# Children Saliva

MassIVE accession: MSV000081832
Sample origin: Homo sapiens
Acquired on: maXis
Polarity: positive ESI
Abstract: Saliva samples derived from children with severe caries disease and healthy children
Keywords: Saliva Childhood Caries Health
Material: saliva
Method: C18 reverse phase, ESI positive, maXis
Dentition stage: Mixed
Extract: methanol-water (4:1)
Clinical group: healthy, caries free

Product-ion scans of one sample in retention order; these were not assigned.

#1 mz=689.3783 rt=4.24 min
657.3628 100
643.3472 42
625.3284 45
597.3161 28
593.3031 44
567.2838 62
549.2776 46
283.1512 68
267.1312 30
239.1260 47
208.0999 34
207.0964 69
195.0978 36
177.0930 37

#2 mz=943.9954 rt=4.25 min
943.9865 100
898.3638 14
882.1407 12
864.1262 22
782.2910 13
700.0068 11
672.8890 11
486.9828 12
472.7780 14
372.7786 12
370.8126 18
317.8232 11
297.1974 22
297.1156 11

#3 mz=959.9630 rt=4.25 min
959.9660 100
878.7327 19
862.2018 14
704.0909 18
576.9610 13
575.2696 14
535.1194 14
518.6636 15
471.0461 13
418.1641 16
416.0599 15
293.1677 27
244.0955 18
163.0771 23

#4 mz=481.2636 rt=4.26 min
407.2203 19
397.4147 15
359.2028 100
343.1771 54
329.1982 23
313.1686 26
301.1629 26
299.0648 16
284.1653 22
283.1556 39
208.0990 22
207.0976 88
185.1167 15
177.0880 38

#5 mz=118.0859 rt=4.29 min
118.5266 3
118.2290 2
118.1158 15
118.0854 100

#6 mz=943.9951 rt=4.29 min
943.9861 100
872.0575 7
843.4696 8
748.8344 12
677.7646 7
651.7004 7
614.9625 7
571.0903 9
533.0869 7
510.8054 14
501.0344 10
493.3154 6
485.4530 9
228.1211 8

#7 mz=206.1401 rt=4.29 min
206.1417 100
170.1152 14
102.0552 17

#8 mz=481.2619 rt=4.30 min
421.0934 19
397.4457 18
389.2177 26
377.2098 21
361.2058 19
360.2100 24
359.1975 36
330.2064 17
329.1903 18
313.1621 28
283.1485 100
258.8526 18
207.0976 41
177.0909 63

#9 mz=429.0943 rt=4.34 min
429.0975 100
427.1952 10
412.3662 8
367.0708 12
352.1981 7
294.1470 7
255.1567 7
242.8840 8
222.1278 7
202.0318 9
169.0145 7
168.0199 14
167.0152 50
163.1147 7

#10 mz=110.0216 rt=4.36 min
107.9491 100
99.0140 88
87.0025 35

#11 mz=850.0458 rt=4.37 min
850.0512 63
808.9998 18
808.0013 100
701.6642 17
677.3873 19
635.9741 21
621.1241 16
592.7917 26
543.9609 19
473.1671 18
380.0487 17
330.9992 16
301.8028 17
245.9298 14

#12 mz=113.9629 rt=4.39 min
113.9629 100
95.0838 14

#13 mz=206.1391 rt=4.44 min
206.1416 100
192.9975 9
188.1918 21
188.1239 15
163.0830 17

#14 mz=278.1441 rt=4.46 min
260.1640 49
201.9327 63
195.9120 44
195.0985 100
165.0867 46
149.0198 9
134.9433 47

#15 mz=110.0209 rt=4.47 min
110.0201 10
99.5292 15
98.5117 100
97.5137 16
89.5073 10
87.0034 21

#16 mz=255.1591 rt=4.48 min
255.1566 100
237.1555 12
199.0913 10
196.1401 16
195.1393 96
194.1615 11
193.1574 10
191.1452 12
174.9895 8
167.1374 14
130.0055 10
123.1151 14
123.0804 10
119.0846 8

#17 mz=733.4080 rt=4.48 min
670.3613 23
669.3550 62
594.3002 20
593.3026 16
517.2449 17
387.2102 25
355.1895 14
315.1744 33
283.1503 100
253.1378 16
240.1276 14
239.1264 23
207.0995 31
177.0857 26

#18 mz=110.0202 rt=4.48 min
110.0174 29
99.2520 3
99.1182 6
98.5123 100
89.5033 29

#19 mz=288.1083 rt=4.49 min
288.1063 100
232.1530 8
226.2286 8
220.1374 5
204.1503 7
187.1130 8
187.0192 6
185.0345 7
172.9388 6
171.0127 6
168.0165 6
167.0138 21
121.0034 7
120.0568 6

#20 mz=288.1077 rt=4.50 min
288.1070 100
286.1327 6
286.1149 8
273.1819 4
270.2369 4
268.1028 9
268.0834 4
184.0429 5
171.0929 3
167.0152 13
148.0785 4
132.0666 5
131.0611 3
121.0608 4

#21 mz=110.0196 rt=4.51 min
110.0200 100
99.1265 7
99.0787 14
99.0170 51
86.0065 58

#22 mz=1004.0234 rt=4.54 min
998.8174 25
944.9943 56
943.9998 100
919.6981 19
909.0980 20
854.8062 22
778.4763 15
741.9050 28
737.4341 29
681.7297 21
588.0480 21
558.2546 17
509.8940 20
497.8912 20

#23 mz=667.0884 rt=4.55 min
623.0475 16
622.0276 100
608.0378 26
571.2943 15
532.7474 12
513.1050 16
475.9912 39
352.1673 19
349.9708 12
253.1490 17
229.9248 21
221.1469 15
212.9141 12
117.0907 16

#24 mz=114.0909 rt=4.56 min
114.0905 100
113.9631 54
113.0601 21

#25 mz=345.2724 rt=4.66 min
345.2724 39
343.2627 24
310.2034 11
245.8391 11
240.2312 30
229.9428 29
226.2162 100
207.0955 19
163.0722 22
162.9992 26

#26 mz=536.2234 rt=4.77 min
520.2171 77
425.4926 62
382.0761 75
363.2285 45
334.1858 47
333.1801 86
317.1360 75
305.1800 100
239.1220 48
225.1900 45
221.1035 71
220.0923 64
194.0312 43
153.0621 47

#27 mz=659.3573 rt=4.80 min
617.8238 30
588.6509 22
551.2843 51
525.0850 21
492.8732 24
477.2421 23
470.1590 26
345.1680 24
337.1672 26
315.1720 68
299.1853 26
285.1594 28
283.1514 86
207.0983 100

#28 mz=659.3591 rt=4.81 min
627.3542 25
619.9523 29
551.3084 26
550.1987 39
349.0517 24
315.1760 23
283.1494 100
283.1251 32
239.1300 26
225.1112 30
208.0986 27
207.0959 96
179.0873 24
177.0776 33

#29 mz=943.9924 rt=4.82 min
943.9965 100
907.2181 16
890.7270 12
851.1419 21
680.4892 13
675.3516 11
638.9721 13
546.2183 14
476.8250 20
441.9872 17
431.9469 12
405.8244 24
393.2273 10
143.0544 11

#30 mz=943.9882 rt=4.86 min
943.9916 100
940.4551 9
887.9949 14
884.8575 8
858.5042 8
642.7794 8
538.1409 8
505.7169 13
446.9604 13
418.9685 13
398.8893 16
379.9019 10
313.2611 10
298.7278 9

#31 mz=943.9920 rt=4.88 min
943.9970 100
924.7844 15
880.9565 15
801.1395 16
773.8490 15
757.3940 34
702.9139 15
691.8993 18
688.9880 25
641.2915 15
526.7812 17
425.4751 24
389.7726 18
228.1306 32

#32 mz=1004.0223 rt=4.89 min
946.0019 15
944.9955 20
944.0617 14
943.9920 100
833.5189 16
744.3092 18
532.0901 17
456.9547 22
401.0037 18
399.9215 24
370.1841 23
354.9928 14
283.1506 23
169.9802 15

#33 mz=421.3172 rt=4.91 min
421.3162 44
378.2630 4
377.2624 22
376.2588 100
302.1839 7
292.1993 6
209.1282 5

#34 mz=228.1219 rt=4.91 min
228.1183 67
217.2401 6
217.1130 100
208.1044 33
186.9581 26
171.1159 8
163.0053 29
132.0426 42
109.1015 33

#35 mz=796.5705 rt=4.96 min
590.1230 8
445.8360 8
423.3214 17
422.3230 15
421.3655 11
421.3172 85
420.8539 8
416.2049 7
378.2571 10
377.2586 11
376.2553 100
334.9853 7
269.1354 8
228.1192 13

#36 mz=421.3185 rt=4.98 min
421.3173 63
396.9193 3
396.1901 3
377.3313 4
377.2568 22
376.2596 100
292.2033 10
224.0232 4
219.1264 4
210.1170 6
209.1343 6
207.0995 4
189.0312 6

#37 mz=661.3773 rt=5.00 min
630.3625 22
424.9083 20
387.0189 18
332.9355 26
315.1745 100
301.1553 21
284.1503 16
283.1487 70
261.0576 21
253.1576 22
208.0982 23
207.0992 57
177.0933 56
177.0675 15

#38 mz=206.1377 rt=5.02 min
206.1416 100
184.9666 24
180.0995 21
126.1681 11
126.1024 6

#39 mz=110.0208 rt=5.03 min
110.0196 69
99.0267 16
99.0144 18
90.0050 58
87.0029 100
82.9946 48
77.9995 65

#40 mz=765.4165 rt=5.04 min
673.3879 16
641.8538 21
521.2634 25
512.4340 19
389.2517 22
359.2007 55
331.1882 17
329.1942 42
283.1546 20
253.1465 53
207.1024 100
189.0311 21
177.0922 59
177.0592 18

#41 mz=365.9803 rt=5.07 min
365.9850 100
364.3186 6
347.3138 8
341.9755 5
338.9695 9
318.9820 6
305.9073 5
299.1348 6
291.1755 5
280.9991 9
262.0279 10
259.1354 7
217.0054 7
205.1638 6

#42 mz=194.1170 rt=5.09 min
194.1154 100
167.0684 36
158.0352 10
142.0763 13
134.8818 8
115.9997 10
99.9870 14

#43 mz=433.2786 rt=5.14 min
416.2189 20
415.2110 25
401.2551 36
329.1949 22
325.1955 19
284.1471 18
283.1531 24
253.1365 16
207.0974 85
207.0748 18
177.0861 100
154.9816 16
130.0589 18
119.0846 53

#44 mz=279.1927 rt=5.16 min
248.2143 100
226.1433 45
176.9794 75
156.1377 70

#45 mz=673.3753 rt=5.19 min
673.3799 42
476.0688 11
437.1910 12
377.2139 18
360.1998 20
359.2012 100
329.1970 18
299.1336 7
284.1499 15
283.1510 76
245.8824 8
208.1048 8
207.0986 99
177.0846 54

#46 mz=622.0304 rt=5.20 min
622.0241 100
540.0046 14
478.9439 5
437.1927 7
355.1660 4
351.9528 6
311.9533 4
292.9164 4
291.9449 5
280.0593 5
269.9408 6
250.9076 4
243.9350 4
230.9300 4

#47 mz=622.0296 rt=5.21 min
622.0295 100
558.0249 7
540.0062 14
520.3514 5
520.0026 5
438.1921 6
393.9626 5
329.9523 5
290.9279 6
289.9436 5
269.9404 5
248.9417 4
248.9212 4
207.9541 5

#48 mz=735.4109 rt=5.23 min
704.3930 32
703.3883 67
673.3688 44
660.1082 10
377.2093 14
360.2061 32
359.2033 88
329.1903 32
284.1552 18
283.1491 100
208.0968 12
207.0983 55
178.0926 10
177.0863 50

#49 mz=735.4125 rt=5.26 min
704.3890 28
703.3832 91
673.3730 17
389.2166 16
360.2077 16
359.2040 100
329.1936 10
284.1571 10
283.1511 73
253.1394 13
208.1020 16
207.0987 95
178.0927 6
177.0872 70

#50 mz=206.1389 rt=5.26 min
206.1356 100
190.1136 15
189.1646 14
188.1616 8
188.1314 25
157.9972 14
128.0772 14
102.0524 14

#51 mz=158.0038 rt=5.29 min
158.0034 100
153.9763 22
125.0018 73
116.9859 13
115.9681 17
106.9894 47

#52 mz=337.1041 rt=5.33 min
337.1013 100
335.2146 15
331.2137 28
320.1707 15
291.9263 15
278.9236 3
255.8491 11
207.0969 17
193.1491 16
191.0631 21
111.1158 12
109.0993 15

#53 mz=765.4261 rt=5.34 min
747.1482 21
734.4042 49
733.3963 87
703.3798 31
656.7275 25
649.8826 23
360.2113 39
359.2040 24
284.1612 30
283.1603 100
277.8666 24
207.0986 86
198.9718 28
177.0871 46

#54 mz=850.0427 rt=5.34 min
850.0525 32
847.2935 20
809.0486 26
809.0131 17
808.0137 100
754.2258 16
715.0206 19
675.9678 22
667.0551 24
650.0733 18
473.0883 22
305.1661 22
295.9286 15
184.0717 14

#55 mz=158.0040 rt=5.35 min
158.0030 46
139.9642 4
125.0018 13
117.9766 12
116.9778 19
106.9910 100

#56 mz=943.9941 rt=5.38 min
944.0042 100
825.9219 14
740.8446 11
701.0842 21
681.9418 12
657.8889 14
573.0542 20
479.1593 13
420.0206 11
405.2176 14
359.2533 11
332.1296 11
272.0363 14
228.1214 19

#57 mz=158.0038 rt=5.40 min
158.0002 100
124.9971 18
116.9753 63
115.9588 20
106.9914 38

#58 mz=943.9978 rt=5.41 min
943.9888 100
858.6149 13
858.1523 15
852.5816 7
830.7634 11
802.1060 13
709.6685 12
704.8432 8
621.8075 13
582.0972 12
559.0706 14
542.0042 16
501.8723 17
260.8908 16

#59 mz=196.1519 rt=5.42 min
196.1487 100
186.0260 11
185.0720 14
173.1335 34
172.9790 11
164.0115 10
156.1235 5
155.1232 18
154.9654 10
113.9394 12
93.0718 8
81.0634 14

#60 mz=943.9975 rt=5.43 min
943.9905 100
930.3873 19
889.8899 12
885.9294 18
871.8028 14
863.2959 12
827.2256 18
730.5552 12
620.0397 14
595.1465 12
473.1432 15
466.7458 15
335.0196 28
327.9127 15

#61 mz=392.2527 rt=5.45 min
392.2577 100
377.2301 12
374.2508 38
359.2949 22
311.1218 14
308.1909 27
283.1612 16
277.0345 13
267.2297 14
260.8820 12
239.0297 12
207.1084 38
178.0529 14
117.0716 16

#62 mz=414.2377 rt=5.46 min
414.2428 100
412.1728 22
396.2235 13
395.2327 12
391.1907 13
369.1826 11
314.0056 16
313.1998 11
313.1493 9
301.0146 14
267.1866 12
263.1226 11
195.0491 10
123.1009 17

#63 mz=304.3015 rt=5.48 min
279.8401 34
212.2343 100
195.0995 65
185.1046 49
152.8720 49

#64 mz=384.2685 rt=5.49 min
384.2715 100
369.2444 8
368.2478 12
367.2457 34
354.9213 12
345.1293 11
343.3771 13
313.1890 11
301.1623 8
253.1432 9
193.9462 11
170.0748 10
165.1379 14
149.9969 12

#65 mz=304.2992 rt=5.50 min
304.2957 100
271.1470 15
262.8652 10
244.1196 15
242.1396 14
241.9275 15
227.9998 13
222.0217 12
202.0286 5
195.1019 15
167.1059 10
137.9821 7

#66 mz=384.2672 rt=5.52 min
384.2641 100
382.2237 13
367.2012 18
348.2046 17
342.9799 26
319.1330 13
299.2183 18
293.2104 12
259.1590 15
199.1693 21
199.0595 27
156.0453 15
152.1525 14
126.9951 14

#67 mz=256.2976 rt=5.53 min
256.2989 100
208.0157 6
203.2062 3
191.1759 5
156.9833 10

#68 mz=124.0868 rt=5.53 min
124.0873 100
108.0476 13

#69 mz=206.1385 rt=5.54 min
206.1420 100
178.0920 10
170.1217 4
146.9872 13
125.9823 5
125.9596 12

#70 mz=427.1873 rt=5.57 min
427.1890 100
422.8758 4
367.2460 4
366.0491 6
362.0566 5
357.7856 4
345.1845 4
292.0510 4
251.2325 4
246.7900 5
243.1773 4
241.1761 7
187.0230 4
182.9769 4

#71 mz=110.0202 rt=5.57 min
99.5154 22
98.6179 5
98.5769 3
98.5102 100
89.5043 7
87.0050 38

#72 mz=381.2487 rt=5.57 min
381.2474 100
379.2422 11
360.2480 12
355.2214 9
341.0867 11
337.8563 13
337.8103 10
321.2120 20
317.2424 8
200.9735 11
190.9908 8
168.9133 7
136.0546 6
101.0710 14

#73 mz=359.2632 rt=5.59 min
359.2653 13
341.2760 14
323.1909 11
300.2401 14
299.2371 100
299.1899 11
257.2303 20
256.2283 89
247.1555 10
228.1225 11
207.0900 11
114.0389 11
113.0355 69
88.0442 16

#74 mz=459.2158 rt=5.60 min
459.2104 100
457.2925 14
429.1859 10
427.1905 12
402.2326 13
377.2329 9
351.1446 11
316.8533 12
244.0391 11
222.0364 16
208.0950 23
184.8575 14
121.1006 19
113.9612 14

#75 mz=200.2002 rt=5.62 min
200.1986 100
163.1441 32
160.9632 34
158.1449 5
158.0095 29
134.9828 27

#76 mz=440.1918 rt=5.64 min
440.1903 100
396.1801 10
394.1904 12
381.1931 13
281.1036 13
276.1388 13
253.1214 11
239.1627 16
221.1284 14
204.0491 15
181.0824 11
163.1440 10
152.1175 12
140.0696 16

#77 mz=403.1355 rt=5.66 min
403.1361 71
401.2116 39
398.1269 41
382.1580 62
381.1227 41
380.1196 72
357.1014 56
286.2704 43
277.1451 59
252.9451 53
211.9310 94
193.9206 100
113.9632 94
83.0672 50

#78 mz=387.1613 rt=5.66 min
385.3278 17
382.2044 13
349.8792 13
343.1302 20
341.1642 18
341.1274 100
323.1385 22
323.1144 29
305.1089 13
272.8459 14
192.8759 12
172.9434 12
154.9301 17
136.9481 12

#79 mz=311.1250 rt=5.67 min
311.1263 100
295.2198 14
293.2148 10
286.8885 10
277.2058 19
271.0649 12
266.1416 15
253.2088 21
177.1669 13
165.1253 15
142.9415 23
127.1489 11
99.0930 14
83.0515 16

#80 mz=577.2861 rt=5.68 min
560.0427 7
538.2348 6
509.3332 9
492.1876 6
353.1407 9
341.0904 11
325.0798 7
313.1256 9
312.1292 18
311.1273 100
311.0901 7
309.0833 11
242.9165 7
226.9942 9

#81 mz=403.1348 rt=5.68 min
390.9078 20
382.1699 20
380.1197 100
362.1077 45
349.2073 20
321.0956 23
259.1401 30
258.1118 21
211.9368 62
193.9213 20
147.1109 23
127.0744 23
115.9622 28
113.9617 32

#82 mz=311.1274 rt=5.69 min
303.9245 12
295.2317 47
295.1895 72
269.3026 65
267.1910 32
265.2139 72
243.1557 47
156.0117 68
142.9391 100
141.1492 16
139.1436 70
96.0880 60

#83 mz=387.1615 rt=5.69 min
364.1443 30
359.1446 19
347.1698 19
342.1230 14
341.1355 100
323.1251 35
305.1111 21
225.1511 13
205.1453 18
192.8760 22
172.9374 20
136.9179 45
113.9637 16
97.0984 19

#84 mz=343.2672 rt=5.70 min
326.2638 24
302.1389 29
296.2540 28
265.1964 30
265.1140 28
243.9545 28
240.2461 38
235.2026 27
229.1641 23
217.1981 34
191.0856 100
175.1406 34
175.0144 38
143.0720 38

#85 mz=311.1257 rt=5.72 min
311.1271 100
295.2215 22
294.2141 55
293.2133 23
287.0696 18
264.9026 22
257.0969 17
256.8808 17
239.1238 32
236.1738 21
201.0367 27
177.0961 27
142.9384 43
109.0981 15

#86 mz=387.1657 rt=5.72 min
367.1548 20
364.1472 21
359.1416 30
345.1575 27
343.2578 21
341.1296 100
312.1762 39
309.1384 30
305.1076 71
193.1176 22
156.0480 34
136.9195 21
131.0780 32
81.0820 37

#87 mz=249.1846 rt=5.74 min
249.1876 100
176.1215 18
162.0987 21
161.0944 55
160.1291 23
133.1018 14
117.0665 21
87.0483 21

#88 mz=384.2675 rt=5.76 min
384.2684 100
382.1926 28
366.0001 19
362.0362 21
341.8390 18
340.1787 27
326.9258 22
270.9254 25
217.1041 24
205.1828 24
190.8412 20
161.1287 18
123.1243 18
95.0890 18

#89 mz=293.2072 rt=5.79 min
293.2085 100
291.1980 16
275.1991 5
275.1491 5
263.9254 4
257.2125 45
255.0012 4
254.2171 7
247.2063 9
239.1316 6
235.1683 15
235.1225 7
183.1726 15
179.1130 5

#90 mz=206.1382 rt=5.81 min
206.1346 100
195.0764 78
188.1263 32
184.9857 19
170.1713 38

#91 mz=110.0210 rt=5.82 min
110.0191 81
99.9481 31
99.8846 12
90.0040 100
77.9973 83
